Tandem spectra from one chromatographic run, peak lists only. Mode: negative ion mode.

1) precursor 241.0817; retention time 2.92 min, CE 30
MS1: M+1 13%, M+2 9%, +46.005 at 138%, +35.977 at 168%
150.9136=12 153.0896=14 161.0422=100 202.0715=17
223.1261=26

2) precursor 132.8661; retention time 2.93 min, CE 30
61.0868=1 76.0250=1 132.8661=100

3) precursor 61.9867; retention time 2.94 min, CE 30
61.9867=100

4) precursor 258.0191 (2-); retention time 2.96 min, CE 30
79.9557=100 190.0755=7 196.9437=5 210.5288=79
211.0303=7 218.0404=39 258.0190=65 421.0580=7
435.0728=13 436.0805=9

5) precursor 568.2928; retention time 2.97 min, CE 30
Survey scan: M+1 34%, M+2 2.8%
96.9583=27 368.8057=1 508.2717=19 568.2927=100

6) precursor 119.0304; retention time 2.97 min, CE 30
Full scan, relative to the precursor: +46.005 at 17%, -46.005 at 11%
56.9949=5 63.0043=22 100.0936=5 119.0306=100

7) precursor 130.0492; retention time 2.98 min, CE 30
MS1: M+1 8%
58.0281=100 58.6822=22 84.6741=21 88.0387=34
111.5083=23 116.0258=23

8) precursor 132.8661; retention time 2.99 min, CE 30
75.7122=1 132.8661=100

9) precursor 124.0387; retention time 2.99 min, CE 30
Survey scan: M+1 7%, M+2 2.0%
109.0150=26 111.0005=3 124.0387=100

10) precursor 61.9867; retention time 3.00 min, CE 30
61.9867=100

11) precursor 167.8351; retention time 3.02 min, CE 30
132.8661=100 167.8349=21

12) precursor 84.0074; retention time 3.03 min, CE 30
50.1418=72 54.3956=73 62.0215=78 65.7720=100
68.8869=83

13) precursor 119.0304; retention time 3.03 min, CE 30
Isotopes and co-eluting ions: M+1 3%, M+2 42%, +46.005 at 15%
63.0043=64 69.9529=14 119.0307=100

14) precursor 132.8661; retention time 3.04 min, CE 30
50.5333=1 51.7385=1 53.4937=1 53.8470=1
57.4359=1 57.9920=1 68.5461=1 79.3823=1
88.4663=1 132.8661=100

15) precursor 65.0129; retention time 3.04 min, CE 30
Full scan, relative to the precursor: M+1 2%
64.0049=2 64.9440=1 65.0129=100

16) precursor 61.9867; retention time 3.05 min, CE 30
61.9867=100

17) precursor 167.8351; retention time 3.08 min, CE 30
132.8661=100 167.8349=20

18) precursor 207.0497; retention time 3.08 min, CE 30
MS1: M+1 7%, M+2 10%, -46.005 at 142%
63.0308=44 73.0278=63 101.0228=100 161.0442=75
163.0599=99 180.1716=43 207.0458=67

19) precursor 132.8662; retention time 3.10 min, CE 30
64.8836=2 70.8331=1 90.3994=2 109.6803=2
115.2184=1 132.8660=100

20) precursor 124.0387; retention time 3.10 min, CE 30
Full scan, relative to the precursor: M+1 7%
59.9123=2 96.0437=4 109.0152=33 124.0386=100

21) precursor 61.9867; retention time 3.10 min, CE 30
61.9867=100

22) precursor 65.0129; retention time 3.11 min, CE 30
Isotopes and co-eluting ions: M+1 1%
64.0051=1 65.0129=100

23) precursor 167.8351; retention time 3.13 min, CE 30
132.8661=100 167.8354=20

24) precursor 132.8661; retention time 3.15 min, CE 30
62.0723=1 69.0793=1 91.1115=1 132.8662=100

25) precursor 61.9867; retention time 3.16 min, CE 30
61.9867=100

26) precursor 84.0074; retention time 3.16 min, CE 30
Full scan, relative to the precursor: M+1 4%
61.1336=81 62.7804=100 65.8544=79 77.5449=90

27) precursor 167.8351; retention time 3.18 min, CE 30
132.8661=100 167.8350=18

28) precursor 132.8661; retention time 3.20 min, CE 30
51.2194=1 51.2738=1 79.5901=1 83.1520=1
94.9462=2 132.8661=100

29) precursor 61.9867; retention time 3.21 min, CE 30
61.9867=100

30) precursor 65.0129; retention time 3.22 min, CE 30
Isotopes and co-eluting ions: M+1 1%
54.6005=1 55.0411=1 65.0129=100

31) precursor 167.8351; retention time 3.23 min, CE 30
132.8661=100 167.8349=22

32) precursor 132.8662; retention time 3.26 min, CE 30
52.6429=1 61.5350=1 72.8361=1 85.6669=2
94.1504=1 108.5129=1 120.8796=1 132.8661=100

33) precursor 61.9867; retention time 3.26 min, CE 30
61.9867=100

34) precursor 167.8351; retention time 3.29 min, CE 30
132.8661=100 167.8350=21

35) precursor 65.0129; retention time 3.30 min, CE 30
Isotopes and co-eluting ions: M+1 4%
64.0048=2 65.0129=100

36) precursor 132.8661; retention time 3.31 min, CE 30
58.2752=2 110.4267=1 132.8661=100

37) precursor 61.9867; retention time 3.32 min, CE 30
61.9867=100

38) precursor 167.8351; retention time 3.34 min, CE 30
132.8661=100 167.8352=20

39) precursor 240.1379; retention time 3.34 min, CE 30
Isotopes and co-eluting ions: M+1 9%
59.0124=34 61.9868=49 91.9732=29 222.1233=100

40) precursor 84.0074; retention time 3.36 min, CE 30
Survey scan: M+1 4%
64.5380=100 65.7172=81

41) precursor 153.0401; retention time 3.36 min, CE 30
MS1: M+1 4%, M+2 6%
68.9837=12 83.0236=26 109.0281=55 109.0475=19
133.0076=100

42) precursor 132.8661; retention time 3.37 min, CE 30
57.8174=1 59.4347=1 110.9388=2 124.8022=1
127.9395=1 132.8661=100

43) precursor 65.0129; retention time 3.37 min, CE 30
51.9121=1 59.7758=1 65.0129=100

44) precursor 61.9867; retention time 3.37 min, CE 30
61.9867=100

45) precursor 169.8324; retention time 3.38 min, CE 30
132.8661=30 134.8637=100 169.8322=26

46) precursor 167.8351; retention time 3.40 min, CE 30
132.8661=100 167.8351=21

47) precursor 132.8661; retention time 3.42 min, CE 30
67.4468=2 76.8988=1 80.2528=2 115.9186=2
132.8661=100

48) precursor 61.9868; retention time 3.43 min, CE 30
61.9867=100

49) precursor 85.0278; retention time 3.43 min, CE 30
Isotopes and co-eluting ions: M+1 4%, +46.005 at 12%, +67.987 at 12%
61.2514=13 85.0280=100

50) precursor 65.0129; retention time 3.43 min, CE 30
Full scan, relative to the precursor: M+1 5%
52.7026=1 65.0129=100

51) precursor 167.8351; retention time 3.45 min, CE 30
132.8661=100 167.8347=17

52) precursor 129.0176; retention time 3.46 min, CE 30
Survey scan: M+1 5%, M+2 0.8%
58.6276=5 67.3890=5 72.2363=5 85.0279=100

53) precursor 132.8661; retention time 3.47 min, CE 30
82.3748=1 123.9666=1 132.8662=100

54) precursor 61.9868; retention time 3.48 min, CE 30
61.9867=100

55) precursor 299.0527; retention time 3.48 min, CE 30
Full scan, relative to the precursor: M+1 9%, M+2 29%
55.1347=14 77.7162=18 99.5670=16 103.6300=17
104.6092=14 178.9791=16 197.4089=100 256.3876=15
262.5066=16 290.0026=16

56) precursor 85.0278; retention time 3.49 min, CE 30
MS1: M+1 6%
51.7986=10 85.0277=100

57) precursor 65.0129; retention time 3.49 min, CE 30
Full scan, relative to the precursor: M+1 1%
64.0050=4 64.9441=1 65.0129=100

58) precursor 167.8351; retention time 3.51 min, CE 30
132.8661=100 167.8348=25

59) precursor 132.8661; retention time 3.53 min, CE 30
54.1266=1 71.9660=2 124.9595=2 132.8660=100

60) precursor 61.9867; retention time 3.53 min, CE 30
61.9867=100

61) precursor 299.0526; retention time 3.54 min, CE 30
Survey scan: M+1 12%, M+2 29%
88.2766=97 114.0542=100 119.7782=87 129.4556=89

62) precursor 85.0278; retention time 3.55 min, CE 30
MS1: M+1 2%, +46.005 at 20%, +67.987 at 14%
50.2059=31 51.1914=24 54.3062=24 60.6379=27
83.4363=23 85.0276=100

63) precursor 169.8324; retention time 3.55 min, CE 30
132.8661=33 134.8636=100 169.8324=28

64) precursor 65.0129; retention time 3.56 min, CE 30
51.9123=1 59.2141=1 65.0129=100

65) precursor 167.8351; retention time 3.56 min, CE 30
132.8661=100 167.8350=20

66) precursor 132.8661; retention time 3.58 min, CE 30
49.9998=1 55.7977=1 72.8436=2 91.0819=2
91.4768=2 132.8661=100

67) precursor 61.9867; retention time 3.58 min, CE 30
61.9867=100

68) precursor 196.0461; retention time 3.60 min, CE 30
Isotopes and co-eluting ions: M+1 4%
83.0237=70 110.0345=71 153.0399=93 160.8408=100
181.0003=40 196.0455=18

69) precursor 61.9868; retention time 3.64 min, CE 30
61.9867=100

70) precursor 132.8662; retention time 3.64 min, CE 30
51.4101=2 54.1238=2 56.0826=2 68.2647=2
72.4774=2 98.5733=2 106.2479=2 132.8661=100

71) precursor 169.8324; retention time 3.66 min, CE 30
132.8660=34 134.8636=100 169.8324=31

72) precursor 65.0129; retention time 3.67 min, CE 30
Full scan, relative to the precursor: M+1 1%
51.0542=1 65.0129=100

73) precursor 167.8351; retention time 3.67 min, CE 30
132.8661=100 167.8354=18

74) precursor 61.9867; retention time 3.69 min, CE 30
61.9867=100

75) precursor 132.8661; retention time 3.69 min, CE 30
50.9297=2 57.0878=2 88.0273=2 94.0378=2
132.8661=100

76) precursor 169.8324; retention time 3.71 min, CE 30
132.8661=34 134.8637=100 169.8324=23

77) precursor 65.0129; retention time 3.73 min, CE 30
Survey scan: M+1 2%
51.9651=1 65.0129=100

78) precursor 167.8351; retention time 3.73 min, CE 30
132.8661=100 167.8353=20

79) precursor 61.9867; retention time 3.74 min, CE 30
61.9867=100

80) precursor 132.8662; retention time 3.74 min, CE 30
59.0121=2 85.0275=3 87.0434=19 115.0376=2
132.8660=100

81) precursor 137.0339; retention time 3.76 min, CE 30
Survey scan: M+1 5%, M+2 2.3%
93.0442=100 137.0337=10

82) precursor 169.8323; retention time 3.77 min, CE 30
132.8662=34 134.8636=100 169.8327=27

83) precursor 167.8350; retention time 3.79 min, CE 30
132.8661=100 167.8349=25

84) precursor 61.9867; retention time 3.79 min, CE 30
61.9867=100

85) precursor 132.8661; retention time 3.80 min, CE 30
87.0435=11 120.8552=2 132.8661=100

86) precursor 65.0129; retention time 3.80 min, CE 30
62.0914=1 65.0129=100

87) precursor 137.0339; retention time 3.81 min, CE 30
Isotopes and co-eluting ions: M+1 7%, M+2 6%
61.0665=11 76.1109=12 93.0440=100

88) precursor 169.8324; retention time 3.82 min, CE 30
132.8659=29 134.8636=100 169.8327=27

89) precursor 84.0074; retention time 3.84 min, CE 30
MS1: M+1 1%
61.1577=88 71.1201=100 78.2479=99

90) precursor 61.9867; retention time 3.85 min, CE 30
61.9867=100

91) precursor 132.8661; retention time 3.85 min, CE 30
57.9281=2 65.0825=2 87.0438=2 97.1215=2
132.8661=100

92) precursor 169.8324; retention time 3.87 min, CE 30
132.8660=34 134.8636=100 169.8327=27

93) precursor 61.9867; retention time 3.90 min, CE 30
61.9867=100

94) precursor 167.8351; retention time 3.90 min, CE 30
132.8661=100 167.8350=21

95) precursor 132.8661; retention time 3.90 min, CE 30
53.5510=2 71.2560=2 75.0513=2 79.4599=2
87.4196=2 110.7677=2 132.8661=100

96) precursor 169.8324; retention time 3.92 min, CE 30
132.8661=33 134.8636=100 169.8326=26

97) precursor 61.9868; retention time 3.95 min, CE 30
61.9867=100

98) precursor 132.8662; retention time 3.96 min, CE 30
52.5831=2 55.7585=2 58.2655=2 85.8373=2
87.0434=3 132.8661=100

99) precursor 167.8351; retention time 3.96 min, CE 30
67.0173=9 124.0385=10 132.8661=100 167.8354=21

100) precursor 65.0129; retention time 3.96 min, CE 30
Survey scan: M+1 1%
63.4557=1 65.0129=100

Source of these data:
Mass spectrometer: Thermo Q Exactive Plus Orbitrap
Method: HILIC, negative mode
Run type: pooled QC
Sample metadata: material: Jejunum
Study: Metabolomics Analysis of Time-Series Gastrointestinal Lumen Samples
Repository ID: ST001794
